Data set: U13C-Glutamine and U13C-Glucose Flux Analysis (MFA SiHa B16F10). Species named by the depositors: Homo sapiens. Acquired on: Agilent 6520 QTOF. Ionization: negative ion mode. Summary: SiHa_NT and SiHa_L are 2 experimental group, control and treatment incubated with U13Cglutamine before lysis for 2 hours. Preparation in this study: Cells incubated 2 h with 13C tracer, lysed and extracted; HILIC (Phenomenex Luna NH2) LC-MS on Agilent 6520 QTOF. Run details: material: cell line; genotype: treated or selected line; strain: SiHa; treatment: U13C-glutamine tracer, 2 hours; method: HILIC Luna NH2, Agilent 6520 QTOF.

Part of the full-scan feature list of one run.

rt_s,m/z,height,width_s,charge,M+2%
1742,330.906,9.9e2,13,-,-
1742,176.928,9.8e2,7,-,-
1743,345.017,1.2e3,6,-,-
1743,209.068,1.1e3,40,-,-
1743,276.878,1.0e3,43,-,-
1744,208.071,2.7e3,92,-,-
1746,330.992,1.5e3,14,-,-
1746,265.005,1.5e3,63,-,-
1746,447.265,9.9e2,10,-,-
1747,196.905,1.5e3,79,-,-
1749,371.865,1.4e3,9,-,-
1749,432.264,1.2e3,10,-,-
1750,835.533,2.5e3,29,1,-
1750,157.123,1.7e3,172,-,-
1750,297.153,1.1e3,47,-,-
1750,919.525,1.0e3,12,-,-
1751,295.160,1.2e3,11,-,-
1751,293.176,1.1e3,19,-,-
1752,194.931,2.8e3,21,-,-
1752,353.858,1.4e3,32,-,-
1753,330.989,1.4e3,6,-,-
1755,233.044,1.7e3,5,-,-
1755,862.548,1.3e3,32,-,-
1756,194.904,1.8e3,10,-,-
1756,673.250,1.3e3,43,-,-
1756,407.264,1.1e3,37,-,-
1758,886.553,1.6e3,34,-,-
1759,194.936,2.8e3,10,-,-
1759,861.550,2.7e3,27,-,-
1759,519.849,1.2e3,84,-,-
1759,176.928,1.1e3,8,-,-
1759,380.973,1.1e3,63,-,-
1760,192.068,1.4e3,8,-,-
1760,390.962,1.1e3,26,-,-
1761,196.992,1.1e3,15,-,-
1761,199.171,1.0e3,56,-,-
1762,267.148,1.5e3,46,-,-
1762,1041.041,1.3e3,101,-,-
1762,272.099,1.1e3,30,-,-
1762,176.931,1.0e3,9,-,-
1763,885.549,3.2e3,30,-,-
1763,413.823,1.5e3,10,-,-
1763,155.060,1.2e3,30,-,-
1764,168.965,1.2e3,28,-,-
1766,494.951,1.3e3,25,-,-
1766,345.012,1.1e3,51,-,-
1767,202.054,1.0e3,31,-,-
1769,210.927,3.5e3,32,-,-
1769,291.098,1.2e3,10,-,-
1769,407.258,9.7e2,31,-,-
1770,413.872,1.6e3,9,-,-
1771,261.127,1.2e3,48,-,-
1773,406.160,1.9e3,64,-,-
1773,235.179,1.5e3,9,-,-
1773,168.962,1.1e3,11,-,-
1775,918.520,2.5e3,92,-,-
1776,494.954,1.3e3,17,-,-
1776,848.610,9.7e2,27,-,-
1778,194.904,1.8e3,5,-,-
1778,325.031,1.2e3,15,-,-
1778,263.100,1.0e3,9,-,-
1779,448.987,1.0e3,256,-,-
1779,747.537,1.0e3,25,-,-
1780,996.495,1.9e3,89,1,-
1780,192.069,1.5e3,64,-,-
1781,249.032,1.8e3,14,-,-
1781,752.561,1.1e3,105,1,-
1782,318.891,1.8e3,8,-,-
1782,399.862,1.3e3,49,-,-
1784,746.559,2.5e3,90,-,-
1784,214.913,1.4e3,88,-,-
1785,997.014,1.4e3,119,-,-
1785,919.521,1.4e3,93,-,-
1786,465.147,1.4e3,8,-,-
1786,168.964,1.2e3,56,-,-
1786,372.868,9.8e2,48,-,-
1788,887.562,1.9e3,48,-,-
1788,249.028,1.6e3,12,-,-
1788,330.991,1.4e3,29,-,-
1789,194.929,2.3e3,8,-,-
1789,233.045,1.6e3,22,-,-
1789,361.188,1.2e3,29,-,-
1789,514.946,9.8e2,33,-,-
1791,771.573,1.1e3,96,-,-
1792,872.679,2.1e3,31,-,-
1792,701.515,1.1e3,26,-,-
1793,371.870,1.1e3,17,-,-
1793,134.973,1.0e3,79,-,-
1794,494.948,1.3e3,27,-,-
1794,355.998,1.1e3,97,-,-
1795,846.617,1.7e3,16,-,-
1795,795.311,1.3e3,57,-,-
1796,196.995,1.1e3,20,-,-
1797,770.569,2.3e3,111,-,-
1797,270.937,1.0e3,21,-,-
1798,194.934,2.4e3,29,-,-
1798,863.563,1.7e3,41,1,-
1798,270.881,1.6e3,194,-,-
1798,265.004,1.2e3,12,-,-
1798,263.100,1.1e3,15,-,-
1798,334.147,9.6e2,11,-,-
1799,155.060,1.1e3,39,-,-
1801,794.310,2.1e3,60,-,-
1801,120.037,1.5e3,137,-,-
1801,259.921,1.2e3,66,-,-
1802,291.101,1.2e3,32,-,-
1803,211.078,2.5e3,177,-,-
1803,788.543,1.8e3,62,-,-
1806,793.309,3.0e3,64,-,-
1806,406.156,1.9e3,12,1,-
1807,332.269,1.5e3,72,-,-
1808,364.888,9.9e2,41,-,-
1809,289.059,2.7e3,24,-,-
1809,434.971,2.1e3,213,-,-
1810,254.907,1.1e3,38,-,-
1810,290.061,1.0e3,26,-,-
1811,209.067,1.4e3,91,-,-
1811,880.028,1.1e3,8,-,-
1812,829.286,1.4e3,56,1,83
1814,202.053,1.1e3,47,-,-
1816,98.952,1.1e3,38,-,-
1818,249.031,1.9e3,16,-,-
1818,494.943,1.2e3,6,-,-
1820,265.004,1.2e3,44,-,-
1821,132.936,1.3e3,196,-,-
1822,261.128,1.0e3,20,-,-
1822,212.077,9.6e2,125,-,-
1824,234.924,2.1e3,12,-,-
1824,389.308,1.8e3,30,-,-
1824,291.098,1.1e3,33,-,-
1825,233.047,1.4e3,25,-,-
1825,822.587,1.4e3,124,-,-
1825,752.566,1.0e3,47,-,-
1826,357.994,9.7e2,56,-,-
1826,330.993,9.7e2,21,-,-
1829,845.622,2.4e3,84,-,-
1830,289.057,2.8e3,9,-,-
1830,194.934,2.2e3,6,-,-
1830,820.590,1.9e3,101,1,-
1831,194.937,2.6e3,32,-,-
1834,726.578,2.7e3,115,-,-
1834,517.857,1.0e3,8,-,-
1836,872.673,3.0e3,154,-,-
1836,339.898,1.2e3,42,-,-
1836,138.938,9.9e2,8,-,-
1837,253.018,2.5e3,12,-,-
1838,247.043,3.4e3,102,-,-
1839,318.148,1.2e3,24,-,-
1840,249.030,1.8e3,40,-,-
1840,477.842,9.6e2,14,-,-
1841,171.138,1.1e3,58,-,-
1843,234.922,2.1e3,177,-,-
1845,195.034,1.5e3,58,-,-
1845,967.999,1.1e3,171,-,-
1846,196.906,1.1e3,26,-,-
1847,727.570,1.5e3,72,-,-
1847,413.873,1.1e3,15,-,-
1849,253.020,2.1e3,38,-,-
1850,443.131,1.2e3,83,-,-
1850,272.104,1.0e3,8,-,-
1851,409.239,1.3e3,41,-,-
1851,494.945,1.2e3,30,-,-
1851,415.870,9.8e2,7,-,-
1853,261.058,1.2e3,16,-,-
1853,168.963,1.1e3,40,-,-
1853,517.851,1.1e3,68,-,-
1853,357.996,9.6e2,54,-,-
1856,286.100,1.1e3,13,-,-
1856,150.936,9.6e2,34,-,-
1857,1041.050,1.0e3,7,-,-
1858,599.233,1.3e3,77,-,-
1858,752.572,9.9e2,18,-,-
1859,209.066,1.3e3,20,-,-
1860,312.984,1.3e3,7,-,-
1860,318.146,1.2e3,15,-,-
1861,727.558,1.4e3,11,-,-
1862,249.027,1.9e3,10,-,-
1863,275.107,2.3e3,386,-,-
1864,266.151,1.4e3,43,-,-
1865,194.932,2.5e3,11,-,-
1865,701.518,9.7e2,83,-,-
1867,465.124,1.4e3,7,-,-
1868,312.904,1.7e3,112,-,-
1868,265.004,1.1e3,17,-,-
1869,392.287,1.4e3,10,1,-
1872,443.133,1.2e3,18,-,-
1872,272.104,1.2e3,15,-,-
1872,399.863,1.2e3,65,-,-
1873,312.985,1.3e3,18,-,-
1873,261.056,1.1e3,21,-,-
1873,330.992,1.1e3,30,-,-
1874,199.169,1.1e3,40,-,-
1874,138.937,1.0e3,55,-,-
1874,196.905,9.9e2,14,-,-
1874,413.872,9.9e2,11,-,-
1875,820.586,1.4e3,4,-,-
1876,727.557,1.3e3,38,-,-
1876,442.135,1.1e3,76,-,-
1878,334.143,1.3e3,188,-,-
1879,874.640,2.1e3,110,-,-
